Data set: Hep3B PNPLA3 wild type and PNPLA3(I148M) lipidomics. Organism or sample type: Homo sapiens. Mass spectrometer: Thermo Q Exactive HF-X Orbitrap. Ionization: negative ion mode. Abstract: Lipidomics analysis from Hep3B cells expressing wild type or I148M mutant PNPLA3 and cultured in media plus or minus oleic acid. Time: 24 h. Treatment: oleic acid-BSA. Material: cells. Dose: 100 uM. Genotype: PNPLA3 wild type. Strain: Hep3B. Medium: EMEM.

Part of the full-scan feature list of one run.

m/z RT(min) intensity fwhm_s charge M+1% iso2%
220.8770 10.52 8.0e4 11 - - -
909.5073 10.54 2.2e5 8 - - -
795.5873 10.54 1.9e5 20 - - -
795.6347 10.54 1.7e5 67 - - -
773.1292 10.54 1.0e5 5 2 120 -
720.4963 10.54 8.3e4 6 - - -
702.5872 10.55 1.2e5 11 - - -
779.8429 10.55 8.4e4 7 - - -
210.8836 10.55 6.7e4 14 - - -
214.4880 10.57 3.2e5 12 - - -
739.5098 10.57 2.5e5 18 - - -
812.5854 10.57 1.1e5 17 - - -
794.5555 10.58 1.0e5 6 - - -
236.1050 10.58 8.3e4 34 - - -
737.5370 10.60 2.2e5 11 1 55 -
809.5179 10.60 2.1e5 6 - - -
748.9521 10.60 1.9e5 4 - - -
1586.1070 10.60 1.5e5 11 1 76 -
411.3843 10.60 1.5e5 10 - - -
741.5865 10.60 1.3e5 5 - - -
741.6462 10.61 3.5e5 11 - - -
214.4843 10.61 2.3e5 10 - - -
249.9778 10.61 2.3e5 6 - - -
861.5447 10.61 2.3e5 11 - - -
742.6331 10.61 2.0e5 10 - - -
1520.1229 10.61 1.9e5 6 - - -
741.6080 10.61 1.6e5 7 - - -
688.4954 10.61 1.3e5 6 - - -
754.5766 10.61 1.2e5 10 - - -
764.5551 10.63 2.6e5 7 - - -
831.5275 10.63 1.6e5 11 - - -
302.8298 10.63 1.4e5 8 - - -
748.4890 10.64 3.2e5 5 - - -
945.5104 10.64 2.2e5 11 - - -
833.6030 10.64 7.8e4 8 - - -
650.4878 10.66 1.9e5 9 - - -
820.5707 10.66 1.1e5 13 - - -
876.5289 10.66 7.8e4 6 - - -
701.4960 10.67 1.3e5 5 - - -
814.5598 10.69 3.4e5 20 - - -
534.4887 10.69 2.5e5 9 1 42 -
772.5138 10.69 1.7e5 6 - - -
1553.1252 10.70 2.7e5 9 1 96 -
1013.4990 10.70 7.2e4 5 - - -
854.5750 10.73 9.6e4 12 - - -
986.5359 10.73 8.9e4 3 - - -
482.3356 10.73 8.3e4 12 - - -
212.8812 10.73 6.9e4 4 - - -
843.5931 10.75 1.8e5 4 - - -
297.1623 10.75 1.2e5 11 - - -
210.8835 10.75 1.0e5 10 - - -
597.4848 10.75 8.4e4 5 - - -
815.6501 10.76 3.1e5 11 1 51 -
831.6473 10.76 1.3e5 9 - - -
977.7660 10.76 1.3e5 4 - - -
761.6053 10.76 1.2e5 10 - - -
1657.1204 10.76 9.7e4 5 - - -
859.5855 10.76 7.9e4 5 - - -
473.2824 10.77 3.1e5 13 1 39 -
701.5842 10.77 2.4e5 8 - - -
796.5141 10.77 2.2e5 9 - - -
720.5899 10.77 1.4e5 11 - - -
771.5196 10.77 1.4e5 5 - - -
686.4775 10.77 1.2e5 5 - - -
242.9432 10.77 9.8e4 17 - - -
849.5656 10.77 9.3e4 4 - - -
840.5310 10.77 8.5e4 5 - - -
1580.1455 10.77 7.1e4 5 - - -
728.6042 10.77 6.5e4 7 - - -
557.2284 10.79 3.0e5 6 1 35 78
455.4103 10.79 2.4e5 9 1 37 -
711.6530 10.79 1.8e5 21 - - -
264.9343 10.79 1.8e5 8 - - -
1453.0960 10.79 1.7e5 10 1 117 52
425.4001 10.79 1.5e5 9 - - -
504.3547 10.79 1.2e5 6 - - -
242.1759 10.79 1.1e5 10 - - -
297.1531 10.79 1.1e5 10 - - -
267.0097 10.79 1.0e5 4 - - -
1683.1424 10.79 9.5e4 5 - - -
226.9658 10.79 7.9e4 4 - - -
297.2434 10.79 6.2e4 7 - - -
561.2276 10.81 3.4e5 6 - - -
473.3440 10.81 3.1e5 5 1 33 -
311.1686 10.81 3.1e5 7 - - -
722.6169 10.81 3.0e5 9 1 48 -
511.3259 10.81 2.2e5 4 - - -
743.5956 10.81 1.8e5 8 - - -
1556.0870 10.81 1.8e5 6 1 100 55
433.3297 10.81 1.4e5 4 - - -
472.3478 10.81 1.1e5 4 - - -
773.6418 10.81 8.4e4 6 - - -
383.3531 10.81 6.9e4 7 - - -
495.4773 10.81 6.2e4 9 - - -
1456.0593 10.82 3.2e5 5 1 88 56
719.5863 10.82 3.1e5 10 - - -
475.3599 10.82 3.0e5 6 - - -
761.5313 10.82 2.6e5 6 - - -
781.6317 10.82 2.5e5 14 - - -
531.3500 10.82 2.5e5 5 - - -
562.2289 10.82 2.5e5 7 - - -
483.4416 10.82 2.3e5 8 - - -
479.3510 10.82 2.2e5 7 - - -
797.5328 10.82 1.9e5 4 - - -
727.6006 10.82 1.3e5 10 - - -
553.3375 10.82 1.3e5 6 - - -
339.1996 10.82 1.2e5 13 - - -
820.5210 10.82 1.2e5 18 - - -
914.5759 10.82 1.1e5 5 - - -
545.3471 10.82 1.0e5 6 - - -
232.9861 10.82 8.1e4 6 - - -
880.5877 10.82 8.0e4 9 - - -
503.3719 10.82 6.9e4 4 - - -
735.5817 10.83 1.9e5 9 1 55 46
822.5305 10.83 1.5e5 7 - - -
453.4314 10.83 1.4e5 9 - - -
721.5859 10.83 1.3e5 8 - - -
659.4652 10.83 1.3e5 17 - - -
467.4466 10.83 1.2e5 16 - - -
315.2539 10.83 1.2e5 7 - - -
481.4624 10.83 1.1e5 9 - - -
277.1442 10.83 8.1e4 7 - - -
421.2266 10.83 7.2e4 7 - - -
880.4882 10.83 7.1e4 6 - - -
519.3471 10.83 6.8e4 7 - - -
1582.1027 10.85 2.2e5 6 1 93 74
734.5358 10.85 1.5e5 6 - - -
1465.0733 10.85 1.4e5 8 1 87 -
768.6804 10.85 1.2e5 9 - - -
756.4096 10.85 1.1e5 9 - - -
302.8267 10.85 8.6e4 14 - - -
481.3323 10.86 2.1e5 17 - - -
1447.1212 10.86 1.7e5 5 1 102 -
830.5985 10.86 1.5e5 4 - - -
864.5552 10.86 1.4e5 4 - - -
606.5109 10.86 1.2e5 4 - - -
944.5632 10.88 3.5e5 12 1 52 -
819.5199 10.88 3.4e5 12 - - -
1594.0844 10.88 2.0e5 10 1 124 64
823.5369 10.88 5.5e4 6 - - -
1526.0218 10.89 2.4e5 6 1 121 63
898.4827 10.89 1.8e5 6 - - -
1609.1220 10.89 1.7e5 4 - - -
691.5117 10.91 2.9e5 17 - - -
892.4659 10.91 2.0e5 5 - - -
244.9851 10.91 1.0e5 6 - - -
762.1260 10.92 1.6e5 6 - - -
1482.0736 10.94 3.2e5 9 1 77 56
713.5622 10.94 2.2e5 10 - - -
751.5735 10.94 1.1e5 4 - - -
1620.0974 10.97 2.2e5 7 1 99 -
912.5209 10.97 1.3e5 5 - - -
411.3845 10.97 1.2e5 15 - - -
907.5064 10.97 1.0e5 5 - - -
924.4987 10.98 2.2e5 7 - - -
439.4155 10.98 2.1e5 22 - - -
1497.0615 10.98 1.9e5 9 - - -
902.5102 10.98 1.8e5 8 - - -
1608.1185 10.98 1.2e5 9 - - -
788.1358 11.00 3.4e5 6 - - -
783.1026 11.01 2.7e5 4 - - -
796.0317 11.01 2.5e5 6 - - -
1589.0579 11.01 2.2e5 8 - - -
302.8310 11.01 1.8e5 17 - - -
720.4976 11.04 2.2e5 6 - - -
718.5306 11.05 2.5e5 20 - - -
776.1646 11.07 2.3e5 11 - - -
722.5351 11.11 2.9e5 12 - - -
761.5806 11.11 2.7e5 18 1 64 -
906.5035 11.11 2.3e5 18 - - -
783.9079 11.11 1.4e5 10 - - -
782.8900 11.13 2.7e5 15 - - -
1608.1202 11.13 2.6e5 8 1 105 -
770.2771 11.13 2.3e5 16 - - -
826.9971 11.13 1.6e5 6 - - -
206.9721 11.13 1.5e5 10 - - -
771.2666 11.13 1.5e5 12 - - -
833.5293 11.13 1.5e5 7 - - -
206.6452 11.13 1.3e5 5 - - -
819.6752 11.13 1.2e5 6 - - -
746.5142 11.14 2.5e5 8 - - -
782.5335 11.14 2.3e5 3 - - -
828.6132 11.14 1.5e5 9 - - -
777.9470 11.14 1.5e5 17 - - -
206.6402 11.14 1.3e5 6 - - -
1634.1364 11.16 2.6e5 7 1 105 -
873.5502 11.16 2.2e5 10 - - -
912.5207 11.16 2.0e5 8 - - -
758.5351 11.17 2.1e5 5 - - -
756.4794 11.18 2.0e5 11 - - -
787.5499 11.20 2.9e5 10 - - -
793.5588 11.20 2.7e5 5 - - -
872.5536 11.20 2.6e5 8 - - -
802.1289 11.20 1.8e5 10 - - -
1566.0729 11.21 1.5e5 6 - - -
1446.0537 11.23 2.4e5 10 - - -
1562.1255 11.23 2.3e5 12 1 55 -
1660.1532 11.23 2.0e5 5 1 110 -
929.5378 11.24 3.6e5 7 1 63 -
814.5386 11.24 2.9e5 8 - - -
